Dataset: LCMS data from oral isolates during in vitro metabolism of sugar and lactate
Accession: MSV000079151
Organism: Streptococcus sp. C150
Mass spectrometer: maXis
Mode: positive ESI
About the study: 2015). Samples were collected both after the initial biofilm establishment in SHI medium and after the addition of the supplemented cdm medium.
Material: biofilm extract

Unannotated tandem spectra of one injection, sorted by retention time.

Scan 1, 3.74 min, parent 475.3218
475.3245[100]|319.0942[11]|453.0515[9]|357.9001[9]|424.9562[8]|266.9659[8]|320.0923[8]|343.9869[8]|177.0650[7]|354.9431[7]|346.9758[7]|366.8751[7]|416.0108[7]|284.0891[7]|405.9327[7]|271.0723[7]|170.0596[7]|230.9227[7]|418.4906[7]|452.5409[6]|469.2418[6]|245.1311[6]|473.7577[6]|230.1038[6]|451.2126[6]|229.0936[5]|293.1058[5]|338.0662[5]

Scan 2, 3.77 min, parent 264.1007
264.1014[100]|160.0497[22]|120.0816[16]|169.0568[15]|245.1304[12]|129.0607[11]|159.0460[9]|202.0404[9]|117.0327[8]|208.0635[8]|187.0117[7]|228.0800[7]|196.0164[7]|232.0703[7]|248.8531[7]|152.9923[7]|121.0753[7]|221.0385[7]|151.0458[7]|163.0430[7]|159.0100[6]|195.0324[6]|199.0611[6]|139.0080[6]|226.0256[6]|172.0299[6]|214.0205[6]|106.0290[6]

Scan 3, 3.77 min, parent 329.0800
301.0834[100]|319.0948[92]|283.0760[59]|329.0782[45]|267.1128[31]|327.2288[26]|302.0889[20]|169.0013[17]|309.0959[16]|320.0979[14]|284.0738[11]|217.0562[10]|253.2140[10]|264.1024[10]|307.0919[9]|292.0811[9]|105.9941[9]|274.0772[9]|246.0799[9]|256.0658[9]|303.0873[9]|327.1631[9]|313.0881[9]|170.0985[8]|203.0714[8]|132.0967[8]|136.0079[8]|155.0150[8]

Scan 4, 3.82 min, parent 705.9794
644.0092[100]|645.0155[15]|705.9778[14]|578.3734[12]|495.3940[11]|265.9719[11]|637.9526[11]|640.2166[11]|403.8624[10]|601.9904[10]|644.1807[10]|382.0752[9]|358.8307[9]|602.0239[9]|521.9916[9]|433.7646[8]|364.0787[8]|264.9634[8]|313.2114[8]|437.1535[8]|463.3714[8]|492.9608[8]|643.3577[8]|666.9780[8]|664.7543[8]|574.9467[8]|686.0056[8]|582.0358[7]

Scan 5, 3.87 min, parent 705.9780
644.0100[100]|622.0186[14]|339.2272[14]|705.9872[12]|595.8876[12]|578.4069[12]|596.9180[12]|539.9971[11]|533.2233[11]|645.0100[10]|594.8873[10]|602.0225[10]|639.9347[10]|613.3516[10]|312.9121[9]|624.0002[9]|636.1393[9]|593.9120[9]|347.8884[8]|351.9948[8]|484.0798[8]|582.6746[8]|421.1617[8]|477.8689[8]|607.9575[8]|623.2051[8]|317.8425[7]|415.0981[7]

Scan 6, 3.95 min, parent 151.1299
135.1036[100]|151.1297[41]|134.0973[41]|132.0026[26]|136.1075[23]|119.0653[12]|105.0334[11]|129.0246[9]|111.0065[9]|107.0768[7]|120.0812[7]|144.0454[5]

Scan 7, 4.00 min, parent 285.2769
130.0651[100]|131.0651[28]|132.0794[21]|181.0759[18]|170.0618[15]|159.0892[14]|243.9952[13]|247.0950[13]|115.0497[13]|187.2331[13]|207.0384[13]|118.0641[12]|139.0902[12]|153.0687[12]|136.0905[12]|226.9059[12]|104.0546[11]|181.1614[11]|203.9004[11]|121.0606[11]|171.0629[11]|209.0421[10]|142.0633[10]|119.9246[10]|208.0132[10]|128.0498[10]|247.2358[10]|265.2486[10]

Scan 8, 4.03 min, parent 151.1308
135.1037[100]|134.0955[31]|151.1323[30]|136.1059[29]|120.0801[16]|132.0007[9]|107.0706[9]|122.0942[8]|121.0891[8]|114.9643[7]|138.0874[7]|122.0326[7]|117.0564[7]|108.0758[7]|118.9654[7]|110.9750[6]|108.9050[6]|146.0836[4]

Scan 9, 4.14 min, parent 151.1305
135.1035[100]|134.0965[64]|151.1305[38]|136.1055[27]|132.0014[15]|144.0797[12]|120.0820[11]|122.0987[11]|110.0128[10]|110.9751[10]|124.0859[10]|147.0981[10]|142.0136[9]|128.0161[8]|124.9987[7]|118.9959[7]|120.0991[5]

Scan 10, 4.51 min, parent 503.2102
229.0968[100]|503.2118[66]|184.0755[43]|183.0928[36]|230.1022[19]|356.1607[17]|156.0826[16]|188.0682[15]|267.1343[13]|283.1446[13]|501.2166[13]|231.1134[12]|146.0568[12]|430.1919[11]|197.0700[10]|488.6575[10]|328.1629[10]|202.0207[9]|147.0618[9]|158.0928[9]|181.0569[9]|462.9774[9]|132.0807[9]|265.1298[9]|106.0680[9]|124.0769[9]|228.9822[8]|140.0518[8]

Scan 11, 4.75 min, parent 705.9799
644.0064[100]|705.9780[23]|622.0184[18]|703.3047[18]|645.0068[15]|391.6971[14]|482.9421[14]|562.0167[14]|631.9250[14]|644.8631[14]|450.9804[14]|564.4019[14]|608.4730[13]|625.1693[13]|452.4524[12]|685.9694[12]|502.4400[12]|522.1509[11]|561.9742[11]|149.9918[11]|453.2316[11]|623.0314[11]|602.0229[10]|353.9767[10]|582.0073[10]|564.9173[10]|584.4825[10]|518.0253[10]

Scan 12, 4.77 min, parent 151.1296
135.1034[100]|134.0955[30]|151.1295[27]|136.1074[16]|110.9742[12]|132.0041[8]|105.0722[6]|106.0659[6]|118.0642[5]|117.0758[5]|120.0819[5]|93.0694[5]|103.0521[5]|107.0747[4]|110.0075[4]|116.9294[4]|92.0527[4]|122.0590[4]|123.0218[4]|123.9196[4]|129.0270[4]|115.0647[4]|88.0099[4]|137.0907[3]|122.0986[3]|137.1140[3]|148.8872[3]

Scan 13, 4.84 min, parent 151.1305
135.1037[100]|134.0955[79]|151.1300[38]|120.0798[21]|132.0013[19]|136.1088[17]|107.0679[8]|133.0891[8]|135.1334[8]|118.0620[7]|93.0656[7]|138.0922[6]|91.0548[6]|121.0826[5]|136.0603[5]|108.9030[5]|116.9316[5]|138.1553[5]|136.0209[3]

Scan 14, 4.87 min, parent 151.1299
135.1037[100]|134.0963[22]|151.1310[15]|136.1077[13]|132.0045[8]|148.1160[7]|120.0783[7]|107.0727[5]|121.0651[4]|109.1024[4]|108.0821[4]|149.1180[4]|106.0680[4]|137.0511[4]|93.0713[4]|110.0065[3]|128.9568[3]|111.0841[3]|128.0161[3]|136.9975[3]|137.1023[3]|76.9701[2]

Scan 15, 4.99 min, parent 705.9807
644.0142[100]|582.0166[20]|645.0137[19]|602.0223[18]|491.0758[16]|705.9721[15]|494.5749[13]|622.0116[13]|646.0055[13]|437.5198[13]|459.9718[13]|397.9370[12]|514.4980[12]|634.5441[11]|568.8785[11]|224.0520[11]|685.8806[11]|387.0199[11]|360.3214[10]|420.9167[10]|582.8764[10]|377.7887[10]|184.0713[9]|221.0475[9]|502.1321[9]|518.0068[9]|544.8950[9]|615.9972[9]

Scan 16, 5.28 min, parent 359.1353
359.1336[100]|269.1070[14]|357.2307[10]|323.0084[10]|186.9802[9]|324.1468[9]|217.9488[9]|144.0845[8]|248.1194[8]|107.0810[8]|349.0219[8]|143.0877[8]|317.8996[8]|130.0598[8]|224.1059[8]|226.0855[8]|229.1391[8]|242.0812[8]|148.0604[7]|173.0680[7]|343.1205[7]|313.2080[7]|331.9978[7]|202.9583[7]|302.9596[7]|311.9592[7]|126.0601[7]|333.0067[7]

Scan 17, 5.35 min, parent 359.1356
359.1344[100]|229.9290[6]|355.9640[5]|357.1365[5]|237.9495[5]|300.0980[5]|217.0359[5]|269.1068[5]|316.9917[5]|215.9700[5]|203.0631[5]|113.0244[5]|152.1419[5]|156.0427[4]|305.1213[4]|331.2184[4]|169.9533[4]|207.0672[4]|224.0492[4]|150.0601[4]|211.1393[4]|184.9500[4]|333.2462[4]|339.1211[4]|274.9330[4]|239.1637[4]|294.8224[4]|251.9491[4]

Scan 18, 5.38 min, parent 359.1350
359.1355[100]|286.3447[15]|349.1035[13]|300.8880[13]|230.9501[13]|269.8125[12]|319.0999[12]|212.0165[12]|323.2300[11]|132.9307[11]|157.0961[11]|303.9891[10]|200.9614[10]|216.0256[10]|291.0653[10]|278.9238[9]|172.9056[9]|241.1283[9]|161.0873[9]|357.2343[8]|159.9174[8]|292.8983[7]|312.9581[7]|309.9516[7]|201.9359[6]|228.0587[6]|299.1059[6]|353.9655[6]

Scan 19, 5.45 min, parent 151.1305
135.1044[100]|134.0956[34]|151.1305[30]|136.1081[14]|120.0808[13]|110.0128[6]|105.0701[5]|118.9416[5]|103.0542[5]|122.0987[5]|106.0660[5]|108.0821[5]|134.1611[5]|132.0019[5]|119.0719[5]|149.0559[5]|137.1140[4]|121.0892[4]|148.1160[4]|137.1816[3]|132.0853[3]|110.9688[3]|136.1347[3]|135.9675[2]

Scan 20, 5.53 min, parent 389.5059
149.0184[100]|243.9332[99]|208.0593[87]|348.9974[82]|337.2326[79]|297.1609[78]|357.1553[75]|353.3929[74]|182.0815[72]|371.2415[72]|358.0019[71]|360.0233[68]|297.9162[66]|186.0777[65]|289.8645[65]|322.3933[65]|181.0731[64]|152.0658[63]|161.1302[62]|324.0428[62]|343.2456[62]|290.9532[61]|360.2612[61]|223.0732[60]|313.0109[60]|370.1103[60]|154.9310[59]|339.0185[59]

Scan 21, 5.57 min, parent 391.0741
391.0739[100]|339.0002[57]|349.0096[43]|149.0219[42]|360.0799[41]|356.9543[40]|382.9200[38]|103.0340[37]|351.9763[36]|306.9840[36]|330.9992[36]|343.0023[35]|167.9872[35]|241.0603[35]|358.0005[35]|255.0686[33]|181.0490[33]|248.9789[33]|288.0782[33]|389.1215[32]|251.9427[32]|302.9213[32]|166.9827[31]|279.0767[31]

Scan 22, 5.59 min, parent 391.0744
391.0794[100]|249.0752[60]|257.0693[56]|248.0627[48]|149.0231[40]|348.9997[37]|330.9907[36]|273.9504[35]|271.0724[33]|357.0423[31]|241.0613[29]|268.9435[29]|359.1325[28]|153.1278[27]|255.0719[27]|287.0842[27]|310.2774[27]|360.0041[27]|388.2856[27]|165.9724[27]|242.0717[27]|297.9850[27]|321.0545[27]|137.0068[26]|232.0583[26]|273.0782[26]|307.9890[26]|150.0259[26]

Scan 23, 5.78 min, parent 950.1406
329.1238[100]|644.0079[19]|331.1398[13]|325.2137[12]|330.1291[12]|656.9318[9]|333.1007[8]|329.1782[8]|623.0113[8]|327.1632[8]|361.9439[7]|604.4442[7]|596.8888[7]|765.2933[7]|420.8268[7]|710.3893[7]|862.5212[7]|789.2231[7]|252.0405[7]|540.9533[7]|374.1998[6]|398.0323[6]|797.5251[6]|493.5044[6]|509.0054[6]|327.2198[6]|840.6730[6]|273.9075[5]

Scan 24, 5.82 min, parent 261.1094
261.1089[100]|134.0481[12]|214.9387[10]|133.0132[9]|220.1282[9]|223.0493[9]|134.9437[8]|186.9827[8]|219.9363[8]|191.9684[8]|217.0886[8]|229.0991[8]|174.0169[8]|162.9491[8]|251.0620[7]|205.0844[7]|116.0538[6]|130.9077[6]|194.9247[6]|196.9723[6]|215.0117[6]|239.0436[6]|198.9857[6]|220.0249[6]|221.9716[6]|170.0233[5]|259.1269[5]|144.0796[5]

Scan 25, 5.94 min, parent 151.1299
135.1042[100]|134.0971[43]|151.1289[34]|136.1086[12]|120.0800[11]|128.0205[6]|110.0419[6]|104.0059[5]|94.0666[5]|149.1180[5]|147.1101[5]|148.1139[5]|121.0825[4]|107.0747[4]|115.0540[4]|134.9552[4]|133.0890[4]|138.1342[4]|110.9771[3]|137.0557[3]|137.1093[2]

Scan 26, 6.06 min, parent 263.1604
261.1259[100]|221.1126[65]|133.9883[57]|242.8836[56]|141.9376[54]|225.0810[53]|107.0356[50]|216.0197[50]|141.9590[49]|247.2641[49]|259.9404[49]|101.9480[48]|254.0699[47]|157.9928[46]|226.1751[46]|177.0491[45]|128.9816[43]|177.9878[42]|245.1562[38]|174.9949[36]|116.9897[35]|171.0083[35]|135.0038[34]|173.9697[33]|229.1871[32]|243.1660[29]|242.1212[27]|179.9580[26]

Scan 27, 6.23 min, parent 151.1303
135.1039[100]|134.0952[46]|151.1306[21]|136.1066[21]|120.0783[21]|106.0646[9]|132.0038[9]|147.0282[6]|119.0481[6]|120.0556[5]|128.9863[5]|135.0455[5]|118.0686[5]|110.1026[5]|121.0805[5]|107.0480[5]|105.0518[4]|112.9567[4]|137.0815[4]|99.9505[4]|118.9699[4]|110.0107[4]|124.0150[4]|137.1094[4]|110.9751[3]|131.0604[3]|122.0943[2]|149.1108[2]

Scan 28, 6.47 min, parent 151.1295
135.1037[100]|151.1293[46]|134.0965[35]|136.1063[21]|120.0793[15]|148.1121[6]|106.9965[6]|106.0721[6]|133.0615[5]|105.0586[5]|133.9330[5]|98.9600[5]|132.0030[5]|107.0871[4]|131.0695[4]|149.1059[4]|122.0905[4]|137.1114[4]|103.0521[3]|117.0543[3]|107.0727[3]|141.0239[3]|135.8886[3]

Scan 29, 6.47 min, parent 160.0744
130.0648[100]|118.0647[81]|132.0782[43]|160.0759[37]|117.0594[26]|115.0504[24]|116.0466[15]|119.9574[15]|119.0670[14]|131.0968[13]|146.0889[13]|131.0679[12]|141.0594[12]|145.0152[12]|143.0614[12]|133.0853[11]|89.0379[11]|158.0054[11]|106.9944[11]|116.9682[10]|101.9540[9]|105.0681[5]

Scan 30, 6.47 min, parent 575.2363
299.1156[100]|300.1183[41]|309.1742[11]|221.1363[10]|333.1917[10]|475.0671[9]|200.0483[9]|447.0374[9]|287.0894[9]|437.9988[9]|510.2232[9]|552.1057[9]|140.1390[9]|417.0103[9]|454.6692[8]|297.0580[8]|338.9195[8]|259.1229[8]|365.9344[8]|329.0632[8]|238.0815[8]|323.8421[8]|531.0291[8]|398.1120[8]|267.1548[8]|408.2499[8]|489.9829[8]|417.9171[7]
